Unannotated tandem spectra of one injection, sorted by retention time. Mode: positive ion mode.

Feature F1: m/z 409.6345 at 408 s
388.305:100 142.085:60 326.244:34 388.974:29 129.101:26 114.090:18 227.176:18 385.291:16 213.160:15 406.975:14

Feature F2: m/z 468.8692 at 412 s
340.260:100 326.244:69 142.085:62 100.110:56 354.274:28 213.159:26 114.090:25 468.870:24 227.175:24 156.101:19

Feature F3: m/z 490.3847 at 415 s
389.793:100 326.244:71 390.295:42 333.252:39 202.191:39 446.336:37 142.085:35 276.709:31 340.260:22 394.286:22

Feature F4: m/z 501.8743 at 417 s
326.244:100 142.085:31 340.258:29 312.228:27 453.344:23 327.247:21 213.159:21 439.329:21 389.793:20 129.101:18

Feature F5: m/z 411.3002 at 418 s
411.301:100 408.966:20 129.101:20 405.298:17 409.297:16 335.902:8 405.965:8 312.289:7 407.311:7 257.198:7

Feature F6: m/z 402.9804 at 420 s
402.981:100 129.101:44 385.292:19 257.197:16 400.835:15 399.295:15 276.708:13 397.310:13 400.965:13 396.976:12

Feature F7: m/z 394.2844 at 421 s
394.285:100 129.101:36 370.290:33 392.283:23 385.292:21 276.710:18 333.252:18 379.955:14 326.244:13 374.290:12

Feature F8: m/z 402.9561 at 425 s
402.958:100 399.290:88 398.957:74 378.962:60 129.101:59 385.294:44 388.294:42 379.297:37 374.962:33 340.259:30

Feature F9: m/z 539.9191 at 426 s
326.244:100 439.328:64 142.085:32 315.171:31 318.181:31 213.160:26 495.869:25 327.247:24 439.830:23 205.097:22

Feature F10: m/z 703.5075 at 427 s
340.259:100 326.243:76 453.343:68 100.110:19 213.159:19 566.427:18 341.262:17 454.347:17 210.149:15 227.175:14

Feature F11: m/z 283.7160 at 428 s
220.088:100 129.101:29 167.060:28 238.097:27 192.093:27 221.092:18 203.086:17 205.100:16 235.111:14 195.055:12

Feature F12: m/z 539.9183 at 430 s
326.244:100 439.328:80 142.085:28 327.247:27 116.069:24 202.191:18 213.159:18 129.101:17 382.785:17 151.086:16

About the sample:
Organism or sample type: Xenorhabdus
MS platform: impact
Preparation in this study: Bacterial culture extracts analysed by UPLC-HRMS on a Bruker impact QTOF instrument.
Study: Xenorhabdus Photorhabdus GoetheUni
Keywords: Xenorhabdus, Photorhabus
